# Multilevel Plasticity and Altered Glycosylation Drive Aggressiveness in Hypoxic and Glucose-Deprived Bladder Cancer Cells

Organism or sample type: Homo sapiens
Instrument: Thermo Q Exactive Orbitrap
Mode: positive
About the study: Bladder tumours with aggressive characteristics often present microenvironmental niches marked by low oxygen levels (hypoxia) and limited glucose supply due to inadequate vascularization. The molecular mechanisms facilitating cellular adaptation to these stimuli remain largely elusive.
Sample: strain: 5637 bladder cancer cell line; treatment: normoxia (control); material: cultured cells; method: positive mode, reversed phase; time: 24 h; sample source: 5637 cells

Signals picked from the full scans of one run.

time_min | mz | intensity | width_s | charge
1.80 | 212.000 | 6.4e4 | 6 | -
1.80 | 150.951 | 5.8e4 | 10 | -
1.80 | 108.001 | 5.2e4 | 8 | -
1.82 | 110.522 | 2.6e5 | 9 | -
1.82 | 347.817 | 7.3e4 | 24 | -
1.82 | 141.983 | 6.9e4 | 14 | -
1.85 | 128.144 | 1.6e5 | 10 | -
1.85 | 88.113 | 7.4e4 | 27 | -
1.85 | 80.025 | 6.6e4 | 8 | -
1.85 | 117.960 | 6.0e4 | 8 | -
1.85 | 98.487 | 6.0e4 | 13 | -
1.85 | 142.967 | 5.5e4 | 15 | -
1.87 | 136.112 | 2.2e5 | 87 | -
1.87 | 111.021 | 7.6e4 | 17 | -
1.87 | 162.949 | 7.3e4 | 22 | -
1.87 | 232.928 | 7.1e4 | 70 | -
1.87 | 162.974 | 6.2e4 | 22 | -
1.87 | 143.047 | 5.6e4 | 5 | -
1.89 | 155.990 | 1.6e5 | 29 | -
1.89 | 512.475 | 1.0e5 | 10 | -
1.89 | 127.047 | 8.9e4 | 41 | -
1.89 | 154.978 | 7.4e4 | 36 | -
1.89 | 203.059 | 6.9e4 | 35 | -
1.89 | 89.510 | 6.7e4 | 10 | -
1.89 | 154.997 | 6.6e4 | 12 | -
1.91 | 239.149 | 1.5e5 | 6 | -
1.91 | 83.039 | 8.8e4 | 36 | -
1.93 | 121.029 | 2.2e5 | 153 | -
1.93 | 110.061 | 7.5e4 | 37 | -
1.93 | 172.019 | 6.9e4 | 36 | -
1.93 | 325.921 | 6.1e4 | 15 | -
1.97 | 823.426 | 2.9e5 | 6 | 3
1.97 | 705.795 | 2.2e5 | 10 | -
1.97 | 618.449 | 2.1e5 | 9 | -
1.97 | 103.017 | 1.0e5 | 157 | -
1.97 | 226.180 | 8.4e4 | 10 | -
1.99 | 117.058 | 3.6e5 | 4 | -
1.99 | 144.081 | 2.7e5 | 415 | -
1.99 | 260.026 | 2.5e5 | 4 | -
1.99 | 136.064 | 2.2e5 | 68 | -
1.99 | 549.733 | 1.4e5 | 8 | -
1.99 | 99.513 | 1.0e5 | 90 | -
1.99 | 462.146 | 9.2e4 | 89 | -
2.02 | 110.522 | 3.4e5 | 11 | -
2.02 | 549.510 | 2.8e5 | 8 | -
2.02 | 618.574 | 2.6e5 | 6 | -
2.02 | 706.654 | 2.3e5 | 6 | -
2.02 | 97.065 | 1.4e5 | 388 | -
2.02 | 177.164 | 1.2e5 | 433 | -
2.02 | 300.201 | 9.9e4 | 16 | -
2.02 | 109.011 | 6.2e4 | 49 | -
2.04 | 149.096 | 2.5e5 | 126 | -
2.04 | 121.101 | 2.4e5 | 371 | -
2.04 | 185.118 | 1.3e5 | 25 | -
2.06 | 136.016 | 1.9e5 | 51 | -
2.06 | 131.086 | 8.7e4 | 67 | -
2.08 | 90.009 | 3.2e5 | 36 | -
2.08 | 148.112 | 1.3e5 | 25 | -
2.08 | 241.084 | 9.2e4 | 9 | -
2.10 | 225.110 | 3.4e5 | 25 | -
2.10 | 168.110 | 8.7e4 | 14 | -
2.12 | 113.970 | 2.1e5 | 62 | -
2.12 | 344.228 | 1.6e5 | 6 | -
2.12 | 299.913 | 1.4e5 | 143 | -
2.12 | 206.118 | 1.1e5 | 27 | -
2.12 | 83.039 | 1.0e5 | 121 | -
2.14 | 113.996 | 2.0e5 | 19 | -
2.14 | 137.096 | 1.7e5 | 355 | -
2.14 | 127.021 | 6.7e4 | 13 | -
2.14 | 347.817 | 6.7e4 | 14 | -
2.14 | 149.060 | 6.7e4 | 31 | -
2.14 | 309.948 | 6.2e4 | 14 | -
2.14 | 143.045 | 5.9e4 | 19 | -
2.16 | 125.060 | 2.4e5 | 396 | -
2.16 | 150.128 | 2.0e5 | 68 | -
2.16 | 208.955 | 1.2e5 | 127 | -
2.16 | 249.970 | 6.2e4 | 10 | -
2.16 | 176.959 | 5.9e4 | 8 | -
2.18 | 123.081 | 3.3e5 | 86 | -
2.18 | 512.475 | 8.2e4 | 9 | -
2.18 | 142.004 | 7.8e4 | 36 | -
2.21 | 388.254 | 2.8e5 | 4 | -
2.21 | 214.040 | 1.5e5 | 83 | -
2.21 | 184.105 | 1.4e5 | 19 | -
2.21 | 223.154 | 8.9e4 | 8 | -
2.21 | 107.073 | 8.3e4 | 8 | -
2.21 | 156.138 | 7.8e4 | 31 | -
2.21 | 143.045 | 7.8e4 | 25 | -
2.21 | 201.112 | 7.6e4 | 14 | -
2.21 | 152.039 | 7.0e4 | 18 | -
2.21 | 202.102 | 6.5e4 | 14 | -
2.23 | 113.931 | 1.9e5 | 21 | -
2.23 | 138.091 | 1.2e5 | 26 | -
2.23 | 610.183 | 6.0e4 | 20 | -
2.25 | 218.139 | 1.8e5 | 19 | -
2.25 | 144.175 | 1.1e5 | 13 | -
2.25 | 229.893 | 7.2e4 | 26 | -
2.25 | 261.888 | 5.8e4 | 14 | -
2.27 | 223.094 | 2.3e5 | 18 | -
2.27 | 260.924 | 2.1e5 | 128 | -
2.27 | 130.977 | 1.5e5 | 206 | -
2.27 | 124.076 | 8.0e4 | 21 | -
2.27 | 125.979 | 5.7e4 | 14 | -
2.29 | 113.960 | 1.7e5 | 46 | -
2.29 | 155.002 | 1.1e5 | 92 | -
2.29 | 162.128 | 8.2e4 | 21 | -
2.29 | 98.516 | 6.9e4 | 30 | -
2.31 | 107.073 | 9.5e4 | 15 | -
2.31 | 98.539 | 7.4e4 | 38 | -
2.31 | 159.117 | 6.9e4 | 16 | -
2.31 | 172.019 | 5.8e4 | 10 | -
2.31 | 190.123 | 5.7e4 | 18 | -
2.33 | 239.068 | 1.4e5 | 20 | -
2.33 | 109.011 | 7.9e4 | 8 | -
2.33 | 272.920 | 6.5e4 | 21 | -
2.35 | 219.113 | 2.9e5 | 5 | -
2.35 | 105.070 | 1.6e5 | 178 | -
2.37 | 172.112 | 3.2e5 | 18 | -
2.37 | 136.016 | 2.0e5 | 28 | -
2.37 | 193.144 | 1.8e5 | 9 | -
2.37 | 169.086 | 1.8e5 | 36 | -
2.37 | 256.027 | 1.5e5 | 6 | -
2.37 | 117.091 | 1.1e5 | 84 | -
2.37 | 242.035 | 7.3e4 | 15 | -
2.37 | 173.079 | 7.0e4 | 11 | -
2.37 | 141.953 | 6.7e4 | 8 | -
2.37 | 621.318 | 6.7e4 | 8 | -
2.39 | 72.938 | 2.4e5 | 303 | -
2.39 | 113.960 | 1.7e5 | 35 | -
2.39 | 154.983 | 8.8e4 | 25 | -
2.41 | 139.123 | 2.2e5 | 9 | -
2.41 | 113.996 | 1.9e5 | 26 | -
2.41 | 125.964 | 1.8e5 | 282 | -
2.43 | 140.951 | 2.5e5 | 246 | -
2.43 | 251.125 | 2.1e5 | 9 | -
2.43 | 113.971 | 1.7e5 | 25 | -
2.43 | 136.039 | 9.7e4 | 7 | -
2.43 | 229.144 | 9.3e4 | 9 | -
2.43 | 113.977 | 9.1e4 | 7 | -
2.46 | 245.948 | 1.1e5 | 161 | -
2.46 | 105.034 | 1.1e5 | 24 | -
2.46 | 113.952 | 8.7e4 | 12 | -
2.46 | 168.124 | 7.9e4 | 18 | -
2.46 | 74.531 | 7.0e4 | 18 | -
2.46 | 102.064 | 5.5e4 | 14 | -
2.48 | 222.961 | 8.7e4 | 142 | -
2.50 | 77.999 | 1.3e5 | 244 | -
2.50 | 143.045 | 8.6e4 | 19 | -
2.50 | 140.115 | 6.8e4 | 24 | -
2.50 | 134.060 | 6.3e4 | 19 | -
2.52 | 158.949 | 1.2e5 | 231 | -
2.52 | 179.072 | 7.9e4 | 16 | -
2.54 | 223.154 | 1.7e5 | 8 | -
2.54 | 289.927 | 6.9e4 | 19 | -
2.56 | 154.967 | 1.4e5 | 285 | -
2.56 | 155.003 | 1.2e5 | 8 | -
2.56 | 154.979 | 9.4e4 | 33 | -
2.56 | 143.030 | 9.4e4 | 28 | -
2.56 | 125.980 | 7.6e4 | 14 | -
2.56 | 203.059 | 6.9e4 | 34 | -
2.58 | 136.013 | 2.0e5 | 31 | -
2.58 | 126.091 | 1.3e5 | 415 | -
2.58 | 197.117 | 8.3e4 | 25 | -
2.58 | 117.960 | 6.9e4 | 48 | -
2.58 | 122.068 | 6.9e4 | 6 | -
2.58 | 129.055 | 6.9e4 | 26 | -
2.58 | 224.927 | 6.8e4 | 40 | -
2.58 | 80.025 | 6.4e4 | 11 | -
2.60 | 347.032 | 1.6e5 | 5 | -
2.60 | 127.983 | 7.7e4 | 21 | -
2.60 | 124.076 | 6.9e4 | 24 | -
2.62 | 91.025 | 7.7e4 | 15 | -
2.62 | 445.120 | 7.5e4 | 23 | -
2.64 | 194.081 | 3.6e5 | 4 | -
2.64 | 325.222 | 2.2e5 | 8 | -
2.64 | 150.951 | 6.1e4 | 8 | -
2.66 | 162.949 | 9.1e4 | 46 | -
2.66 | 143.035 | 7.5e4 | 24 | -
2.66 | 197.154 | 7.2e4 | 45 | -
2.66 | 126.024 | 6.9e4 | 38 | -
2.69 | 153.091 | 3.4e5 | 50 | -
2.69 | 182.190 | 2.6e5 | 5 | -
2.69 | 109.065 | 2.0e5 | 228 | -
2.69 | 84.012 | 1.0e5 | 381 | -
2.69 | 143.034 | 9.8e4 | 161 | -
2.69 | 154.486 | 8.0e4 | 15 | -
2.69 | 258.065 | 7.0e4 | 11 | -
2.71 | 136.017 | 2.2e5 | 25 | -
2.71 | 251.125 | 1.9e5 | 15 | -
2.71 | 246.170 | 1.0e5 | 5 | -
2.71 | 136.040 | 8.6e4 | 11 | -
2.71 | 280.993 | 7.1e4 | 15 | -
2.71 | 151.097 | 6.2e4 | 10 | -
2.73 | 254.070 | 2.5e5 | 5 | -
2.73 | 181.086 | 1.6e5 | 16 | -
2.73 | 136.038 | 1.3e5 | 15 | -
2.73 | 193.122 | 1.3e5 | 20 | -
2.73 | 136.005 | 1.2e5 | 12 | -
2.73 | 216.123 | 1.2e5 | 15 | -
2.73 | 113.977 | 1.1e5 | 26 | -
2.73 | 113.951 | 1.0e5 | 12 | -
2.73 | 195.174 | 7.9e4 | 7 | -
2.73 | 156.138 | 6.6e4 | 6 | -
2.73 | 89.485 | 5.0e4 | 10 | -
2.75 | 199.097 | 1.1e5 | 16 | -
2.75 | 160.987 | 9.4e4 | 123 | -
2.75 | 166.086 | 8.1e4 | 9 | -
2.75 | 130.043 | 5.7e4 | 12 | -
2.75 | 71.941 | 5.7e4 | 11 | -
2.77 | 194.115 | 2.2e5 | 10 | -
2.77 | 256.063 | 1.9e5 | 5 | -
2.77 | 143.045 | 7.9e4 | 29 | -
2.77 | 98.516 | 6.8e4 | 10 | -
2.77 | 610.183 | 6.5e4 | 13 | -
2.79 | 172.133 | 2.8e5 | 11 | -
2.79 | 217.038 | 2.5e5 | 360 | -
2.79 | 139.075 | 1.2e5 | 287 | -
2.79 | 179.072 | 7.2e4 | 15 | -
2.79 | 159.117 | 6.8e4 | 26 | -
2.79 | 149.030 | 5.9e4 | 12 | -
2.81 | 153.139 | 2.6e5 | 5 | -
2.81 | 113.932 | 2.2e5 | 65 | -
2.81 | 154.985 | 9.6e4 | 25 | -
2.81 | 127.047 | 8.5e4 | 48 | -
2.81 | 129.127 | 7.9e4 | 44 | -
2.81 | 249.185 | 7.6e4 | 106 | -
2.81 | 172.019 | 7.4e4 | 25 | -
2.81 | 93.070 | 6.9e4 | 14 | -
2.83 | 162.071 | 1.9e5 | 212 | -
2.83 | 423.977 | 1.2e5 | 6 | -
2.83 | 152.054 | 8.4e4 | 6 | -
2.83 | 109.076 | 6.6e4 | 33 | -
2.85 | 147.080 | 3.3e5 | 11 | -
2.85 | 135.061 | 2.1e5 | 7 | -
2.85 | 143.551 | 2.0e5 | 9 | -
2.85 | 265.016 | 1.9e5 | 9 | -
2.85 | 133.065 | 1.3e5 | 286 | -
2.85 | 189.110 | 1.2e5 | 14 | -
2.85 | 283.026 | 1.1e5 | 5 | -
2.85 | 200.083 | 7.2e4 | 17 | -
2.85 | 83.050 | 6.6e4 | 6 | -
2.87 | 122.536 | 3.6e5 | 9 | -
2.87 | 308.080 | 3.0e5 | 9 | -
2.87 | 353.116 | 2.6e5 | 10 | -
2.87 | 136.016 | 2.2e5 | 37 | -
2.87 | 113.960 | 1.6e5 | 17 | -
2.87 | 237.021 | 1.0e5 | 5 | -
2.87 | 138.063 | 7.4e4 | 49 | -
2.87 | 183.138 | 6.6e4 | 16 | -
2.89 | 90.009 | 3.4e5 | 51 | -
2.89 | 273.167 | 2.5e5 | 9 | -
2.89 | 156.138 | 8.3e4 | 10 | -
2.89 | 117.091 | 7.9e4 | 14 | -
2.91 | 74.531 | 8.0e4 | 41 | -
2.91 | 122.068 | 7.1e4 | 34 | -
2.93 | 309.127 | 2.6e5 | 5 | -
2.93 | 179.118 | 8.2e4 | 70 | -
2.93 | 219.113 | 7.4e4 | 19 | -
2.96 | 113.996 | 2.0e5 | 33 | -
2.96 | 392.288 | 7.9e4 | 12 | -
2.97 | 111.985 | 2.9e5 | 317 | -
2.97 | 174.185 | 1.8e5 | 5 | -
2.97 | 173.079 | 7.9e4 | 31 | -
2.97 | 172.019 | 7.4e4 | 7 | -
2.97 | 131.086 | 7.1e4 | 16 | -
2.97 | 186.993 | 7.0e4 | 16 | -
2.97 | 193.159 | 6.4e4 | 14 | -
2.97 | 127.021 | 6.1e4 | 7 | -
2.97 | 166.023 | 5.9e4 | 10 | -
3.00 | 171.035 | 1.5e5 | 188 | -
3.00 | 281.165 | 7.4e4 | 60 | -
3.00 | 329.933 | 7.3e4 | 16 | -
3.02 | 83.038 | 1.7e5 | 360 | -
3.02 | 209.154 | 9.7e4 | 41 | -
3.02 | 229.893 | 5.6e4 | 10 | -
3.04 | 262.238 | 3.1e5 | 4 | -
3.04 | 190.944 | 1.4e5 | 148 | -
3.04 | 383.264 | 7.4e4 | 5 | -
3.04 | 99.513 | 6.4e4 | 20 | -
3.06 | 246.946 | 2.9e5 | 211 | -
3.06 | 297.925 | 2.0e5 | 155 | -
3.06 | 162.949 | 1.1e5 | 80 | -
3.06 | 178.159 | 9.9e4 | 41 | -
3.06 | 127.982 | 8.4e4 | 87 | -
3.06 | 162.100 | 7.8e4 | 70 | -
3.06 | 232.928 | 7.1e4 | 21 | -
3.06 | 261.888 | 6.1e4 | 7 | -
3.06 | 233.011 | 5.9e4 | 11 | -
3.08 | 136.039 | 1.2e5 | 14 | -
3.08 | 227.164 | 9.9e4 | 10 | -
3.08 | 254.047 | 9.2e4 | 12 | -
3.08 | 125.949 | 8.1e4 | 80 | -
3.08 | 182.919 | 7.7e4 | 55 | -
3.08 | 224.927 | 5.9e4 | 12 | -
3.10 | 90.009 | 3.6e5 | 22 | -
3.10 | 194.966 | 1.8e5 | 187 | -
3.10 | 185.118 | 1.4e5 | 14 | -
3.10 | 202.144 | 9.7e4 | 10 | -
3.10 | 289.927 | 8.5e4 | 31 | -
3.10 | 239.089 | 8.5e4 | 5 | -
3.10 | 204.000 | 7.4e4 | 30 | -
3.12 | 217.107 | 2.5e5 | 10 | -
3.12 | 144.037 | 1.1e5 | 190 | -
3.12 | 91.025 | 8.1e4 | 31 | -
3.12 | 379.084 | 7.3e4 | 35 | -
3.12 | 93.070 | 7.2e4 | 14 | -
3.12 | 172.997 | 7.0e4 | 44 | -
3.14 | 202.102 | 8.9e4 | 75 | -
3.16 | 268.085 | 3.0e5 | 5 | -
3.16 | 254.097 | 1.9e5 | 5 | -
3.16 | 171.102 | 1.1e5 | 66 | -
3.16 | 190.159 | 1.0e5 | 127 | -
3.16 | 179.072 | 6.7e4 | 7 | -
3.18 | 251.164 | 2.0e5 | 11 | -
3.18 | 112.018 | 7.9e4 | 30 | -
3.18 | 156.138 | 7.0e4 | 9 | -
3.18 | 537.166 | 6.6e4 | 17 | -
3.18 | 199.029 | 6.1e4 | 25 | -
3.20 | 197.117 | 2.8e5 | 9 | -
3.20 | 105.493 | 7.8e4 | 48 | -
3.20 | 129.055 | 6.6e4 | 22 | -
3.22 | 309.167 | 1.0e5 | 6 | -
3.22 | 148.475 | 7.5e4 | 12 | -
3.22 | 142.004 | 6.1e4 | 21 | -
3.22 | 149.072 | 5.2e4 | 7 | -
3.24 | 163.133 | 3.3e5 | 11 | -
3.24 | 193.065 | 2.3e5 | 187 | -
3.24 | 147.034 | 1.8e5 | 197 | -
3.24 | 185.115 | 1.3e5 | 9 | -
3.24 | 107.071 | 1.2e5 | 20 | -
3.27 | 144.024 | 2.6e5 | 232 | -
3.27 | 167.154 | 1.9e5 | 6 | -
3.27 | 325.920 | 1.3e5 | 188 | -
3.27 | 180.027 | 1.0e5 | 131 | -
3.27 | 195.174 | 7.6e4 | 51 | -
3.27 | 199.180 | 7.2e4 | 50 | -
3.29 | 155.043 | 1.3e5 | 37 | -
3.29 | 154.985 | 1.3e5 | 22 | -
3.29 | 285.894 | 1.2e5 | 199 | -
3.29 | 102.063 | 5.5e4 | 11 | -
3.31 | 113.970 | 1.0e5 | 25 | -
3.31 | 131.086 | 7.2e4 | 19 | -
3.33 | 286.892 | 3.6e5 | 224 | -
3.33 | 216.159 | 1.7e5 | 5 | -
3.33 | 142.994 | 1.1e5 | 136 | -
3.33 | 143.045 | 9.0e4 | 20 | -
3.33 | 124.076 | 7.4e4 | 12 | -
3.33 | 98.487 | 7.3e4 | 5 | -
3.33 | 141.127 | 6.8e4 | 20 | -
3.33 | 125.991 | 6.2e4 | 27 | -
3.35 | 170.154 | 8.8e4 | 5 | -
3.35 | 117.960 | 8.1e4 | 18 | -
3.35 | 186.993 | 7.0e4 | 10 | -
3.35 | 186.149 | 6.4e4 | 7 | -
3.37 | 248.164 | 1.4e5 | 5 | -
3.37 | 213.983 | 7.0e4 | 9 | -
3.37 | 125.982 | 6.6e4 | 9 | -
3.39 | 241.068 | 1.5e5 | 77 | -
3.39 | 309.227 | 1.3e5 | 6 | -
3.39 | 183.138 | 8.3e4 | 54 | -
3.39 | 225.148 | 8.2e4 | 11 | -
3.39 | 257.042 | 7.6e4 | 6 | -
3.39 | 288.906 | 6.5e4 | 10 | -
3.39 | 93.070 | 6.3e4 | 9 | -
3.39 | 205.159 | 5.6e4 | 16 | -
3.41 | 207.159 | 3.6e5 | 6 | -
3.41 | 113.996 | 2.0e5 | 66 | -
3.41 | 143.085 | 1.2e5 | 154 | -
3.41 | 113.970 | 8.9e4 | 30 | -
3.41 | 110.105 | 8.1e4 | 117 | -
3.41 | 240.048 | 7.0e4 | 12 | -
3.41 | 219.113 | 6.9e4 | 16 | -
3.43 | 90.009 | 2.9e5 | 7 | -
3.43 | 259.016 | 2.7e5 | 9 | -
3.43 | 217.990 | 1.7e5 | 13 | -
3.43 | 243.044 | 1.5e5 | 5 | -
3.43 | 202.017 | 8.0e4 | 20 | -
3.43 | 128.514 | 7.6e4 | 20 | -
3.45 | 215.993 | 2.0e5 | 203 | -
3.45 | 178.032 | 1.6e5 | 434 | -
3.45 | 154.985 | 1.3e5 | 7 | -
3.45 | 140.115 | 7.7e4 | 11 | -
3.45 | 302.914 | 6.5e4 | 14 | -
3.47 | 218.952 | 1.1e5 | 177 | -
3.47 | 110.017 | 5.7e4 | 10 | -
3.49 | 236.050 | 1.5e5 | 8 | -
3.49 | 220.182 | 1.4e5 | 417 | -
3.49 | 153.055 | 1.2e5 | 17 | -
3.49 | 512.475 | 1.2e5 | 56 | -
3.49 | 114.961 | 1.0e5 | 241 | -
3.49 | 193.930 | 7.0e4 | 19 | -
3.49 | 498.460 | 6.8e4 | 15 | -
3.49 | 102.064 | 6.7e4 | 8 | -
3.52 | 90.009 | 3.1e5 | 5 | -
3.52 | 289.027 | 3.1e5 | 9 | -
3.52 | 113.997 | 1.7e5 | 30 | -
3.52 | 273.055 | 1.4e5 | 9 | -
3.52 | 183.078 | 1.4e5 | 7 | -
3.52 | 248.000 | 1.3e5 | 6 | -
3.52 | 178.946 | 8.7e4 | 71 | -
